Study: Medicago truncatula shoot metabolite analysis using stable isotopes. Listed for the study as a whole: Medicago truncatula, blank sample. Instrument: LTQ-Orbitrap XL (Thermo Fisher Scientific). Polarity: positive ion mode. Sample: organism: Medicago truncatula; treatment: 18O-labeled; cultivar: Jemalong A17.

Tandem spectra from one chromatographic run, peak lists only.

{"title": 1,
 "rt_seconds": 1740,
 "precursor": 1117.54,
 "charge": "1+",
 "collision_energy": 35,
 "mass_to_charge": [317.20, 331.31, 427.41, 489.25, 823.48, 941.58, 957.41, 971.27, 1040.76, 1073.17],
 "abundance": [33, 100, 38, 66, 36, 33, 44, 53, 38, 47]}

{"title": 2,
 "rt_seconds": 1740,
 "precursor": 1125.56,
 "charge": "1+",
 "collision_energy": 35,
 "mass_to_charge": [441.44, 459.29, 569.40, 619.42, 636.87, 639.11, 767.12, 769.31, 785.06, 961.02],
 "abundance": [70, 53, 57, 100, 63, 81, 65, 79, 65, 47]}

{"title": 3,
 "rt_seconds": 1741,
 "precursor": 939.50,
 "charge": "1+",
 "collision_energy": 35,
 "mass_to_charge": [618.26, 739.34, 770.02, 786.25, 807.74, 892.97, 907.52, 908.52, 912.77, 913.96],
 "abundance": [60, 72, 68, 61, 77, 58, 100, 55, 74, 70]}

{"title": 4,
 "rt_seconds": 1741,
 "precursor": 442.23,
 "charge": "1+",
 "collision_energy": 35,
 "mass_to_charge": [176.90, 230.97, 247.06, 249.12, 276.08, 316.96, 350.99, 368.55, 423.71, 424.31],
 "abundance": [28, 18, 24, 50, 34, 18, 100, 58, 23, 52]}

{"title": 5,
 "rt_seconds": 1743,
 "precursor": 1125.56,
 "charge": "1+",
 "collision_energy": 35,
 "mass_to_charge": [531.16, 619.31, 658.17, 819.27, 820.44, 894.78, 913.08, 949.59, 1063.65, 1081.21],
 "abundance": [46, 47, 88, 62, 100, 78, 44, 60, 55, 71]}

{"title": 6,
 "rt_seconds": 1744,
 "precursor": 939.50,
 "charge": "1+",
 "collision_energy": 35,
 "mass_to_charge": [531.33, 691.24, 728.48, 853.16, 854.78, 860.14, 875.94, 893.19, 895.58, 907.23],
 "abundance": [40, 71, 39, 48, 65, 64, 84, 92, 79, 100]}

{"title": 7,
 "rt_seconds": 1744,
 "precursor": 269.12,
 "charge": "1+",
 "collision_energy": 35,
 "mass_to_charge": [195.14, 211.21, 213.20, 237.08, 241.08, 251.16],
 "abundance": [10, 100, 2, 7, 3, 26]}

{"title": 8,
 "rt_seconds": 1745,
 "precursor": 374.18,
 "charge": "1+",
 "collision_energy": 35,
 "mass_to_charge": [235.00, 253.03, 338.85, 355.36, 356.92, 357.96],
 "abundance": [22, 10, 9, 3, 100, 4]}

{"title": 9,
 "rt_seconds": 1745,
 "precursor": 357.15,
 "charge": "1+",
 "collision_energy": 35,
 "mass_to_charge": [207.22, 217.18, 235.01, 252.99, 338.22, 339.09],
 "abundance": [3, 2, 100, 30, 2, 21]}

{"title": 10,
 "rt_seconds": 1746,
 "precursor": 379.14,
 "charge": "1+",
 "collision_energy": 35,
 "mass_to_charge": [231.19, 275.20, 291.27, 293.19, 335.19, 360.51, 361.35, 362.06, 369.32],
 "abundance": [19, 99, 3, 18, 100, 4, 6, 2, 2]}

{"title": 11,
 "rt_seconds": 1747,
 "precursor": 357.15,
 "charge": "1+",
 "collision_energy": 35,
 "mass_to_charge": [207.17, 235.02, 253.07, 320.89, 338.90],
 "abundance": [2, 100, 34, 3, 19]}

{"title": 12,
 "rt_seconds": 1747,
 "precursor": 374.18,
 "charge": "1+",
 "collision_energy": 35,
 "mass_to_charge": [235.17, 253.06, 339.05, 356.98],
 "abundance": [29, 13, 7, 100]}

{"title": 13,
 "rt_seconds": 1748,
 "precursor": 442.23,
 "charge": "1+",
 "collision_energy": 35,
 "mass_to_charge": [177.01, 247.16, 249.11, 265.08, 316.81, 351.01, 368.98, 421.30, 423.56, 424.53],
 "abundance": [53, 13, 34, 13, 15, 47, 100, 14, 24, 86]}

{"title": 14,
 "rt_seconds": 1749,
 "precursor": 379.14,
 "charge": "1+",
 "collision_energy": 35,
 "mass_to_charge": [231.23, 275.17, 291.28, 293.26, 333.17, 335.22, 343.14, 360.72, 361.45],
 "abundance": [17, 100, 3, 16, 2, 100, 3, 5, 5]}

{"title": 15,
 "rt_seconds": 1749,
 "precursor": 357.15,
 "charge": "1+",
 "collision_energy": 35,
 "mass_to_charge": [235.02, 253.08, 338.14, 339.01],
 "abundance": [100, 31, 2, 17]}

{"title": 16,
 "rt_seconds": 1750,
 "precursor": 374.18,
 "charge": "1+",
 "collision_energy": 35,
 "mass_to_charge": [235.00, 253.13, 338.41, 339.02, 357.00],
 "abundance": [30, 10, 2, 6, 100]}

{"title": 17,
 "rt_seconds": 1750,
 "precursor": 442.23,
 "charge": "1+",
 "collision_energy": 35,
 "mass_to_charge": [176.08, 176.85, 246.97, 249.05, 350.81, 351.41, 368.51, 369.14, 423.72, 424.60],
 "abundance": [15, 75, 16, 35, 25, 15, 69, 83, 47, 100]}

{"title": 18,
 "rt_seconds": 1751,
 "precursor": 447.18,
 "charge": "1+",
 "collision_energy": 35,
 "mass_to_charge": [212.05, 214.07, 315.23, 315.99, 333.25, 345.22, 359.23, 389.20],
 "abundance": [32, 3, 13, 16, 3, 8, 17, 100]}

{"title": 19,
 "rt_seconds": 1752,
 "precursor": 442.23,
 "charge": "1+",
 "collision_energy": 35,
 "mass_to_charge": [176.23, 176.89, 248.94, 351.10, 368.36, 368.96, 421.19, 423.37, 424.27, 425.00],
 "abundance": [17, 66, 30, 24, 14, 100, 20, 20, 69, 46]}

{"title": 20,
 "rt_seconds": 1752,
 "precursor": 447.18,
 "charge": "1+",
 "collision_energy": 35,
 "mass_to_charge": [212.00, 214.12, 287.09, 315.28, 316.05, 333.17, 345.33, 359.16, 389.20, 403.31],
 "abundance": [35, 2, 3, 19, 9, 3, 8, 16, 100, 2]}

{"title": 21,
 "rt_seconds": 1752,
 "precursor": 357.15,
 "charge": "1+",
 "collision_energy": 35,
 "mass_to_charge": [181.11, 207.22, 235.03, 253.05, 311.10, 315.86, 320.98, 337.71, 338.54, 339.26],
 "abundance": [10, 2, 100, 35, 2, 2, 5, 2, 9, 34]}

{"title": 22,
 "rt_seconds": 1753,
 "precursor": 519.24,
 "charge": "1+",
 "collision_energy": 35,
 "mass_to_charge": [433.36, 475.38],
 "abundance": [4, 100]}

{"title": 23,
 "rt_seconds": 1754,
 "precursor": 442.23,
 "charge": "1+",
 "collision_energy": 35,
 "mass_to_charge": [176.88, 231.00, 249.11, 351.13, 368.88, 389.17, 420.58, 421.28, 423.35, 424.62],
 "abundance": [60, 12, 25, 28, 100, 15, 20, 17, 41, 87]}

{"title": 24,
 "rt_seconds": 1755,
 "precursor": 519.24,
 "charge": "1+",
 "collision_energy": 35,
 "mass_to_charge": [433.35, 475.37],
 "abundance": [5, 100]}

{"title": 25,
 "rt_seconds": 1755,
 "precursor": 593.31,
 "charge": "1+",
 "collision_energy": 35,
 "mass_to_charge": [303.16, 423.39, 495.30, 535.42, 547.14, 549.31, 563.25, 573.21, 575.11, 584.41],
 "abundance": [21, 19, 84, 29, 38, 66, 23, 37, 100, 23]}

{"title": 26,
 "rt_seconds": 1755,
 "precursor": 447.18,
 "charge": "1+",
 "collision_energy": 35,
 "mass_to_charge": [212.00, 214.01, 287.09, 315.41, 316.10, 345.20, 359.20, 389.25, 403.31, 429.23],
 "abundance": [30, 4, 5, 18, 11, 10, 23, 100, 22, 5]}

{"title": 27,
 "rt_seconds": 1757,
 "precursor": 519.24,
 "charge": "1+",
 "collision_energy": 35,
 "mass_to_charge": [433.40, 475.38],
 "abundance": [5, 100]}

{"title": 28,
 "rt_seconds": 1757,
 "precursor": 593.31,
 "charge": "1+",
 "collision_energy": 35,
 "mass_to_charge": [230.85, 389.85, 471.19, 495.41, 507.27, 531.03, 543.14, 549.22, 573.00, 575.22],
 "abundance": [13, 14, 14, 71, 14, 19, 14, 100, 52, 63]}

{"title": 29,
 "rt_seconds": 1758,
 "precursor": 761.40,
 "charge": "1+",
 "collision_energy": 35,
 "mass_to_charge": [423.24, 425.41, 471.43, 473.27, 493.05, 535.57, 655.40, 717.35, 742.88, 743.66],
 "abundance": [59, 63, 35, 100, 43, 38, 58, 55, 93, 80]}

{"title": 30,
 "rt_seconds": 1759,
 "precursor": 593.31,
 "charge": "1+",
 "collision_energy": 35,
 "mass_to_charge": [416.53, 468.74, 495.41, 513.31, 547.10, 549.16, 565.38, 573.24, 575.25, 576.46],
 "abundance": [17, 27, 85, 24, 22, 100, 22, 29, 89, 17]}

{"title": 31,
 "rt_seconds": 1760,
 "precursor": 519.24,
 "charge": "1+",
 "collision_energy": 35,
 "mass_to_charge": [271.36, 313.07, 415.32, 433.31, 475.34, 501.28],
 "abundance": [2, 7, 3, 11, 100, 3]}

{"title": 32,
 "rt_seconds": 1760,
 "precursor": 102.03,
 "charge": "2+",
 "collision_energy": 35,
 "mass_to_charge": [59.94, 75.10, 81.83, 82.50, 86.03, 90.75],
 "abundance": [100, 3, 66, 2, 12, 46]}

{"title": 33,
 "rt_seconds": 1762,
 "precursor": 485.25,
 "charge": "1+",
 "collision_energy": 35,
 "mass_to_charge": [231.19, 237.16, 320.69, 339.03, 411.15, 429.24, 439.24, 441.40, 465.28, 466.78],
 "abundance": [27, 28, 24, 100, 42, 42, 31, 91, 32, 85]}

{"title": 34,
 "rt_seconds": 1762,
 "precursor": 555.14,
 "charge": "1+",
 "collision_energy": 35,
 "mass_to_charge": [289.28, 307.18, 349.27, 373.32, 415.10, 475.25, 501.17, 519.13, 536.23, 537.25],
 "abundance": [6, 63, 26, 13, 16, 5, 5, 100, 6, 40]}

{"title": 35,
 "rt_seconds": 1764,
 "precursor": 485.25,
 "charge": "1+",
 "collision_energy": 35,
 "mass_to_charge": [237.14, 321.16, 338.96, 377.06, 410.29, 411.12, 428.71, 441.39, 465.16, 467.03],
 "abundance": [32, 25, 100, 23, 18, 18, 25, 36, 21, 66]}

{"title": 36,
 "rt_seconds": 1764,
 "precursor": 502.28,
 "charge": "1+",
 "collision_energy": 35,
 "mass_to_charge": [337.09, 428.58, 439.11, 443.22, 457.38, 458.36, 483.22, 484.38, 485.20, 492.28],
 "abundance": [35, 49, 25, 26, 37, 67, 100, 90, 97, 35]}

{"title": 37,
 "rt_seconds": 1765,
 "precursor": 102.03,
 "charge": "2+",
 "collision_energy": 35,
 "mass_to_charge": [60.01, 75.02, 81.81, 82.50, 85.96, 90.72, 91.55, 99.47],
 "abundance": [100, 4, 87, 2, 11, 55, 2, 3]}

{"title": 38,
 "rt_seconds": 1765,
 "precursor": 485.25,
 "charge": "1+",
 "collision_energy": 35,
 "mass_to_charge": [231.13, 237.09, 320.90, 338.48, 339.14, 377.08, 394.85, 410.97, 428.94, 466.84],
 "abundance": [30, 35, 46, 41, 100, 36, 30, 43, 62, 88]}

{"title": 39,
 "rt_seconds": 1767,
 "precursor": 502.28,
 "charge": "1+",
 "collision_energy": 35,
 "mass_to_charge": [428.55, 441.63, 456.27, 470.15, 481.60, 482.48, 483.18, 484.34, 485.08, 492.14],
 "abundance": [40, 30, 28, 19, 34, 19, 100, 86, 51, 24]}

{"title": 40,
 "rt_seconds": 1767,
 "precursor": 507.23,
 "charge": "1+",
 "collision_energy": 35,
 "mass_to_charge": [272.08, 287.08, 289.12, 375.28, 376.15, 405.23, 419.25, 449.32, 463.42, 489.29],
 "abundance": [4, 100, 11, 38, 45, 10, 29, 50, 4, 6]}

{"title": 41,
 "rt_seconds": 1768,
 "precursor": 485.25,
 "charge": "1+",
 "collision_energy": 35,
 "mass_to_charge": [237.11, 339.16, 363.17, 392.88, 395.10, 410.85, 428.86, 448.88, 466.64, 467.24],
 "abundance": [80, 100, 64, 44, 47, 53, 77, 52, 100, 42]}

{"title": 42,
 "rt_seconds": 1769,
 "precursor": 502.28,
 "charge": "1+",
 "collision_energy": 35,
 "mass_to_charge": [337.11, 428.59, 429.33, 461.03, 469.64, 481.02, 482.49, 483.27, 484.30, 485.19],
 "abundance": [23, 33, 37, 26, 29, 27, 53, 78, 83, 100]}

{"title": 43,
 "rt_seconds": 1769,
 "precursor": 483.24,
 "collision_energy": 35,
 "mass_to_charge": [217.16, 235.12, 362.09, 423.21, 439.42, 462.41, 463.39, 464.95, 465.64, 473.64],
 "abundance": [37, 49, 48, 34, 52, 22, 49, 100, 40, 33]}

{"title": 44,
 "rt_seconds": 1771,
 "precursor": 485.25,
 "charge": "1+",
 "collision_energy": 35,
 "mass_to_charge": [217.24, 237.26, 338.94, 375.94, 393.29, 411.34, 441.25, 449.53, 466.99, 475.86],
 "abundance": [39, 100, 53, 19, 16, 25, 68, 29, 85, 19]}

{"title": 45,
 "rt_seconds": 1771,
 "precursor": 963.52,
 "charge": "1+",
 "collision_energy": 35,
 "mass_to_charge": [433.29, 571.80, 800.78, 817.10, 819.27, 831.57, 915.64, 919.51, 945.29, 953.76],
 "abundance": [69, 69, 52, 90, 68, 57, 75, 100, 96, 64]}

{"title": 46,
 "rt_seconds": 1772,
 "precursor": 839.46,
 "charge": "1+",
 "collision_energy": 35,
 "mass_to_charge": [366.59, 386.83, 482.12, 533.52, 613.63, 780.00, 795.36, 817.89, 819.91, 821.56],
 "abundance": [36, 31, 29, 32, 48, 59, 100, 28, 35, 42]}

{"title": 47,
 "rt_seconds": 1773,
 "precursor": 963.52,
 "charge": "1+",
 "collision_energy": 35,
 "mass_to_charge": [433.34, 459.33, 624.93, 731.22, 769.71, 878.15, 900.31, 915.32, 919.42, 952.05],
 "abundance": [66, 100, 33, 52, 39, 34, 74, 46, 98, 85]}

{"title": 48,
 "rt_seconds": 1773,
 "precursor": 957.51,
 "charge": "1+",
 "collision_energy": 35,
 "mass_to_charge": [437.65, 455.08, 811.38, 825.50, 827.66, 871.03, 888.44, 894.44, 913.40, 939.37],
 "abundance": [43, 42, 45, 45, 43, 58, 52, 73, 59, 100]}

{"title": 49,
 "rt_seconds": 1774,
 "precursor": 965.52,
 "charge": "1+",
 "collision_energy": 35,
 "mass_to_charge": [361.14, 443.08, 445.03, 567.54, 819.21, 833.99, 902.70, 921.39, 929.28, 947.08],
 "abundance": [100, 30, 31, 39, 80, 46, 46, 28, 53, 53]}

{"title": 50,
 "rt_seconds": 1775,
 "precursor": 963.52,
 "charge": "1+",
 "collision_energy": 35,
 "mass_to_charge": [599.28, 637.14, 720.75, 817.38, 896.60, 914.76, 919.46, 931.39, 945.52, 948.78],
 "abundance": [35, 23, 20, 36, 35, 26, 48, 26, 100, 37]}

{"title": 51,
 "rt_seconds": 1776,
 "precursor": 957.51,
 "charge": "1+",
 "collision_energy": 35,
 "mass_to_charge": [455.30, 613.35, 627.94, 781.64, 827.62, 899.31, 902.61, 913.53, 925.31, 938.90],
 "abundance": [49, 54, 44, 41, 40, 52, 46, 38, 100, 84]}

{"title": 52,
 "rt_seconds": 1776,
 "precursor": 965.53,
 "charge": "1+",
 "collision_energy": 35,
 "mass_to_charge": [617.67, 767.25, 819.31, 879.63, 903.58, 921.26, 921.99, 933.27, 940.04, 947.14],
 "abundance": [63, 30, 54, 36, 35, 100, 36, 64, 69, 46]}

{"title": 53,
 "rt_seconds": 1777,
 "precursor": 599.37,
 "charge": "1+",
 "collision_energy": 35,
 "mass_to_charge": [369.21, 517.36, 525.48, 555.43, 561.05, 569.35, 578.56, 579.23, 581.12, 589.14],
 "abundance": [10, 12, 8, 20, 14, 8, 15, 100, 35, 14]}

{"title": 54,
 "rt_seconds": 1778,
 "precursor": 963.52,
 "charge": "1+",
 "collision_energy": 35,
 "mass_to_charge": [433.32, 685.49, 749.87, 787.42, 846.24, 915.60, 919.47, 927.04, 943.72, 944.55],
 "abundance": [31, 17, 14, 100, 27, 34, 69, 14, 14, 21]}

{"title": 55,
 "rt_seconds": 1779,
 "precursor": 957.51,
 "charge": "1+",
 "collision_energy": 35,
 "mass_to_charge": [396.28, 437.56, 775.90, 811.12, 871.45, 911.02, 913.52, 925.45, 937.20, 938.88],
 "abundance": [51, 43, 37, 53, 56, 71, 98, 100, 49, 45]}

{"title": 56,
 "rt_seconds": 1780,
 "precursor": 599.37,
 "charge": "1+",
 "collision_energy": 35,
 "mass_to_charge": [445.30, 513.72, 525.31, 535.22, 555.38, 558.87, 561.15, 563.42, 579.11, 581.04],
 "abundance": [8, 9, 11, 7, 33, 8, 12, 9, 100, 35]}

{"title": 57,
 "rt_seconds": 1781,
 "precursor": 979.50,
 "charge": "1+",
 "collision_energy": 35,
 "mass_to_charge": [301.13, 331.14, 427.42, 506.75, 633.50, 787.55, 803.33, 915.67, 935.37, 961.45],
 "abundance": [58, 57, 30, 35, 32, 32, 88, 33, 100, 35]}

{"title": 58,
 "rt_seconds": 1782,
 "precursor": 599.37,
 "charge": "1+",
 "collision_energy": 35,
 "mass_to_charge": [273.49, 351.16, 473.75, 501.42, 541.45, 555.42, 561.23, 563.31, 579.05, 581.30],
 "abundance": [9, 13, 8, 11, 10, 22, 8, 9, 100, 52]}

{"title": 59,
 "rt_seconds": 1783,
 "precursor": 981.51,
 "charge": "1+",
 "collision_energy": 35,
 "mass_to_charge": [507.29, 642.84, 643.57, 817.57, 819.59, 834.83, 847.42, 937.34, 961.67, 963.55],
 "abundance": [51, 42, 33, 35, 38, 64, 35, 100, 65, 40]}

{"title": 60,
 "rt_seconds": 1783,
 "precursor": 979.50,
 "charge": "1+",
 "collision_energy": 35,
 "mass_to_charge": [506.91, 782.43, 803.45, 863.09, 929.58, 935.66, 947.47, 959.69, 960.76, 961.49],
 "abundance": [35, 36, 100, 41, 34, 60, 35, 57, 62, 53]}

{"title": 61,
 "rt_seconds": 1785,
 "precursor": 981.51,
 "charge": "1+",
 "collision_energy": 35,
 "mass_to_charge": [349.26, 361.34, 507.05, 564.60, 693.65, 805.12, 835.68, 903.59, 937.39, 963.43],
 "abundance": [20, 31, 67, 28, 25, 34, 55, 21, 100, 20]}

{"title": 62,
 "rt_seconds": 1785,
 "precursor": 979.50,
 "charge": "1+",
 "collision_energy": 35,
 "mass_to_charge": [353.33, 507.28, 550.44, 700.87, 803.43, 823.59, 832.93, 891.46, 933.22, 935.37],
 "abundance": [19, 41, 19, 20, 100, 19, 23, 24, 21, 50]}

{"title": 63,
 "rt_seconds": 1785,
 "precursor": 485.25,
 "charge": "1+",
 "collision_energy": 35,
 "mass_to_charge": [237.13, 353.18, 411.04, 425.34, 439.09, 441.46, 465.49, 466.55, 467.23, 476.09],
 "abundance": [67, 29, 37, 28, 42, 74, 29, 19, 100, 18]}

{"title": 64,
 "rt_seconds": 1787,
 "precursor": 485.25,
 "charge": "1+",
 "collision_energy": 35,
 "mass_to_charge": [237.16, 267.31, 353.26, 399.34, 441.36, 449.31, 464.19, 465.32, 466.48, 467.22],
 "abundance": [72, 27, 23, 26, 78, 28, 29, 34, 34, 100]}

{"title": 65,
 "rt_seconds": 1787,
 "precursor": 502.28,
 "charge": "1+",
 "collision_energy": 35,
 "mass_to_charge": [409.39, 420.98, 429.15, 458.26, 466.22, 480.80, 482.49, 483.11, 484.26, 485.00],
 "abundance": [7, 12, 45, 10, 10, 7, 14, 100, 55, 64]}

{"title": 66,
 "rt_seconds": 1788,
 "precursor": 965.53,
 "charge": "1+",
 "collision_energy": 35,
 "mass_to_charge": [461.57, 627.85, 717.04, 757.37, 793.35, 908.34, 921.59, 945.69, 947.26, 955.28],
 "abundance": [33, 43, 69, 38, 30, 56, 82, 100, 50, 29]}

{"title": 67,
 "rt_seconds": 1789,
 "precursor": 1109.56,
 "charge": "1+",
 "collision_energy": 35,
 "mass_to_charge": [691.47, 713.13, 717.48, 803.50, 840.63, 946.52, 1048.10, 1065.50, 1081.28, 1087.70],
 "abundance": [56, 34, 95, 64, 71, 35, 44, 96, 72, 100]}

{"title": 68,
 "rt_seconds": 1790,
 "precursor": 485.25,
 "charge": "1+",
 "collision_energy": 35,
 "mass_to_charge": [279.19, 325.33, 345.31, 439.14, 441.49, 452.59, 464.20, 465.29, 466.62, 467.40],
 "abundance": [17, 20, 19, 22, 78, 17, 18, 56, 33, 100]}

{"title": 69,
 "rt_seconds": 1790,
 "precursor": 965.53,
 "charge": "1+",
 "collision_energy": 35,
 "mass_to_charge": [481.29, 691.54, 789.34, 803.57, 817.45, 898.15, 900.47, 921.61, 930.71, 946.99],
 "abundance": [53, 82, 50, 51, 64, 80, 49, 56, 92, 100]}

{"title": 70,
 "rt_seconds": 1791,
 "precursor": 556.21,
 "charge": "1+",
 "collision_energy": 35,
 "mass_to_charge": [432.35, 433.24, 434.14, 491.45, 492.29, 522.22, 523.28, 524.14, 525.21],
 "abundance": [7, 23, 18, 7, 29, 14, 28, 100, 9]}

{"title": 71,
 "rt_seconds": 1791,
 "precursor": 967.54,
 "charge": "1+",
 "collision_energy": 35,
 "mass_to_charge": [427.43, 689.48, 700.37, 803.18, 923.18, 923.82, 939.49, 947.06, 947.82, 967.81],
 "abundance": [60, 55, 71, 62, 76, 75, 48, 58, 100, 49]}

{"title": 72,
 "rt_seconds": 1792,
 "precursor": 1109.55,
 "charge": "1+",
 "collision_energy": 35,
 "mass_to_charge": [647.42, 767.39, 803.70, 833.38, 912.60, 937.80, 978.05, 1005.21, 1047.39, 1065.55],
 "abundance": [25, 30, 34, 21, 23, 19, 19, 100, 57, 49]}

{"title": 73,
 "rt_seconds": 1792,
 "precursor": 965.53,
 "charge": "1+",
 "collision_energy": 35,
 "mass_to_charge": [587.02, 627.12, 687.70, 826.36, 877.26, 903.30, 921.57, 933.42, 945.00, 947.54],
 "abundance": [17, 16, 14, 19, 18, 17, 100, 24, 15, 69]}

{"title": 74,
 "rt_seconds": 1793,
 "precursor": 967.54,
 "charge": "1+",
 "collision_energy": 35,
 "mass_to_charge": [443.39, 463.38, 620.53, 621.36, 639.12, 640.03, 641.12, 819.05, 820.28, 821.19],
 "abundance": [40, 48, 41, 60, 44, 45, 57, 100, 82, 87]}

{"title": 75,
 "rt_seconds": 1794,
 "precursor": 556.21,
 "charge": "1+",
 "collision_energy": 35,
 "mass_to_charge": [402.27, 433.22, 434.17, 492.21, 523.54, 524.20],
 "abundance": [2, 15, 14, 18, 15, 100]}

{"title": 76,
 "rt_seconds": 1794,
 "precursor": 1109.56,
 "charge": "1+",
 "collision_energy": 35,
 "mass_to_charge": [642.71, 803.70, 948.58, 991.23, 1005.41, 1047.58, 1049.61, 1064.72, 1065.74, 1091.30],
 "abundance": [13, 48, 15, 10, 69, 100, 13, 12, 12, 31]}

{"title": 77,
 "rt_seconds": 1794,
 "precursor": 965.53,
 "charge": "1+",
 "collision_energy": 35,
 "mass_to_charge": [420.28, 441.20, 461.41, 619.38, 627.19, 638.98, 803.33, 819.16, 921.51, 947.05],
 "abundance": [25, 39, 41, 69, 24, 76, 29, 71, 100, 36]}

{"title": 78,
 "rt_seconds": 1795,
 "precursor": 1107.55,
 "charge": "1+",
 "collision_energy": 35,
 "mass_to_charge": [561.56, 770.24, 815.40, 835.32, 843.40, 864.68, 960.80, 1006.51, 1043.86, 1089.58],
 "abundance": [42, 39, 41, 36, 46, 39, 39, 39, 38, 100]}

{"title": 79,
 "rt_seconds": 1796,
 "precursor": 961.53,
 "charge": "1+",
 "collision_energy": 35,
 "mass_to_charge": [441.41, 459.29, 616.73, 617.46, 623.17, 633.10, 635.02, 813.13, 814.38, 815.15],
 "abundance": [16, 38, 21, 36, 16, 11, 38, 18, 23, 100]}

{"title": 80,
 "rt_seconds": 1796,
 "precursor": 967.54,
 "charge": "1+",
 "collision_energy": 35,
 "mass_to_charge": [462.74, 463.47, 507.38, 621.36, 740.22, 819.07, 820.05, 821.30, 922.59, 948.67],
 "abundance": [33, 31, 35, 27, 32, 40, 40, 100, 30, 52]}

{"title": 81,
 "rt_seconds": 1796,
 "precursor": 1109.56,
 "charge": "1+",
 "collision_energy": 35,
 "mass_to_charge": [657.60, 771.59, 803.67, 927.35, 931.42, 1005.53, 1047.48, 1049.60, 1064.03, 1065.51],
 "abundance": [12, 24, 97, 11, 15, 100, 82, 19, 10, 16]}

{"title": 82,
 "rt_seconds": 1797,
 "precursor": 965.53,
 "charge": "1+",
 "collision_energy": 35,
 "mass_to_charge": [423.39, 461.34, 599.31, 619.22, 627.23, 638.72, 639.36, 818.65, 819.35, 947.36],
 "abundance": [23, 39, 45, 48, 25, 23, 21, 48, 100, 25]}

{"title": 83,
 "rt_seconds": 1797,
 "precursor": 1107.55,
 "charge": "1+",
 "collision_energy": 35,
 "mass_to_charge": [659.61, 881.46, 913.47, 950.76, 1022.35, 1023.06, 1037.45, 1063.53, 1088.35, 1089.73],
 "abundance": [36, 39, 72, 61, 72, 36, 48, 100, 46, 36]}

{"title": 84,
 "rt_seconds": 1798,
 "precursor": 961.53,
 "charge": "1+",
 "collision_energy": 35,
 "mass_to_charge": [441.37, 459.19, 616.49, 617.35, 623.26, 634.97, 799.04, 813.02, 814.46, 815.27],
 "abundance": [15, 44, 11, 55, 13, 47, 11, 18, 33, 100]}

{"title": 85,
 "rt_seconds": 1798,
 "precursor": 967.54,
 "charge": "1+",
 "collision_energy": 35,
 "mass_to_charge": [463.45, 621.22, 640.21, 745.74, 800.52, 804.57, 820.89, 821.58, 923.43, 948.82],
 "abundance": [55, 80, 51, 28, 31, 35, 100, 34, 31, 50]}

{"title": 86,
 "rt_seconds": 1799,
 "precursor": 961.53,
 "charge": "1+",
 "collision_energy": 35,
 "mass_to_charge": [618.38, 655.51, 782.51, 816.10, 831.55, 874.40, 886.62, 900.42, 901.21, 918.72],
 "abundance": [99, 74, 50, 100, 51, 88, 52, 73, 60, 63]}

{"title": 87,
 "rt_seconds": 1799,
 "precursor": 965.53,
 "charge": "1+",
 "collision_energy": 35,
 "mass_to_charge": [441.56, 461.49, 463.34, 599.42, 619.05, 621.44, 638.48, 639.38, 818.64, 819.31],
 "abundance": [25, 42, 22, 17, 62, 39, 43, 24, 32, 100]}

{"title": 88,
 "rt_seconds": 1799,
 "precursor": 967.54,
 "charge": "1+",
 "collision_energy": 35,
 "mass_to_charge": [358.32, 459.33, 463.60, 496.82, 525.26, 646.42, 880.57, 881.78, 936.63, 950.04],
 "abundance": [47, 84, 51, 88, 48, 40, 55, 42, 46, 100]}

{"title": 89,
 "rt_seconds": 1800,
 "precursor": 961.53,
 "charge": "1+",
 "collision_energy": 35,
 "mass_to_charge": [441.46, 459.45, 616.53, 617.36, 623.19, 634.29, 635.09, 813.14, 814.36, 815.31],
 "abundance": [16, 33, 12, 48, 12, 12, 39, 18, 21, 100]}

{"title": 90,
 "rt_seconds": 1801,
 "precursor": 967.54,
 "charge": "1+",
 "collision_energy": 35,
 "mass_to_charge": [441.38, 443.35, 463.27, 619.15, 621.26, 640.83, 820.49, 821.47, 887.52, 922.98],
 "abundance": [19, 26, 33, 23, 20, 26, 74, 100, 51, 26]}

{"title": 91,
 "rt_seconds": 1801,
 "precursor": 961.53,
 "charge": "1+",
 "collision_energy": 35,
 "mass_to_charge": [617.38, 655.42, 656.51, 815.47, 816.22, 859.58, 860.65, 899.60, 900.47, 944.60],
 "abundance": [26, 100, 49, 20, 29, 25, 25, 51, 57, 24]}

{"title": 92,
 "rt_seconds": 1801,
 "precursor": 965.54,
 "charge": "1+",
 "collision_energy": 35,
 "mass_to_charge": [423.31, 461.39, 583.16, 619.45, 621.32, 638.90, 819.31, 903.54, 921.45, 947.47],
 "abundance": [22, 64, 22, 49, 25, 42, 100, 21, 46, 51]}

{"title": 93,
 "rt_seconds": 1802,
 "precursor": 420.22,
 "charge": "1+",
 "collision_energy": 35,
 "mass_to_charge": [127.07, 137.06, 153.96, 230.49, 231.15, 248.41, 249.05, 266.00, 284.12, 357.23],
 "abundance": [7, 90, 8, 8, 24, 16, 37, 7, 100, 12]}

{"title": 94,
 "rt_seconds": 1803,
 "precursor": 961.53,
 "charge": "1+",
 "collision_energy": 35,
 "mass_to_charge": [441.48, 459.33, 616.61, 617.34, 623.18, 635.03, 813.15, 814.41, 815.26, 828.17],
 "abundance": [14, 29, 14, 44, 15, 38, 17, 25, 100, 12]}

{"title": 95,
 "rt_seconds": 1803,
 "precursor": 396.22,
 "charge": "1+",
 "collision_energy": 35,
 "mass_to_charge": [126.96, 231.04, 249.04, 342.57, 343.20, 360.24, 360.91, 375.41, 377.30, 384.15],
 "abundance": [17, 71, 20, 12, 65, 14, 100, 6, 10, 6]}

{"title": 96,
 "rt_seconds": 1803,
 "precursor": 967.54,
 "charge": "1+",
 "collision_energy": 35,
 "mass_to_charge": [443.32, 463.61, 621.57, 821.31, 908.42, 923.59, 931.50, 935.48, 948.43, 949.37],
 "abundance": [79, 70, 59, 95, 70, 100, 63, 65, 93, 73]}

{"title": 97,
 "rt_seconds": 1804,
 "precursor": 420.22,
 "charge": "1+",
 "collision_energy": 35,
 "mass_to_charge": [127.04, 137.01, 154.19, 230.88, 248.19, 249.11, 266.21, 284.08, 357.31, 376.30],
 "abundance": [7, 83, 5, 30, 16, 41, 6, 100, 16, 8]}

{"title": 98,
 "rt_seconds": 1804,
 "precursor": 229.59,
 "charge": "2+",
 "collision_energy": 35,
 "mass_to_charge": [148.12, 209.09, 211.08, 216.91, 217.72, 229.41],
 "abundance": [3, 100, 5, 4, 24, 3]}

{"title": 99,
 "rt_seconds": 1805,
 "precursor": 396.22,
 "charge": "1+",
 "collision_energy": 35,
 "mass_to_charge": [126.99, 231.02, 247.08, 248.93, 343.03, 360.88, 362.01, 377.23, 379.26, 383.92],
 "abundance": [10, 57, 19, 22, 56, 100, 6, 10, 8, 4]}

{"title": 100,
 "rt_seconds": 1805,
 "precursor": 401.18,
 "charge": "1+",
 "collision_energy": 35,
 "mass_to_charge": [271.24, 315.33, 357.26, 382.45, 383.42],
 "abundance": [3, 9, 100, 2, 3]}
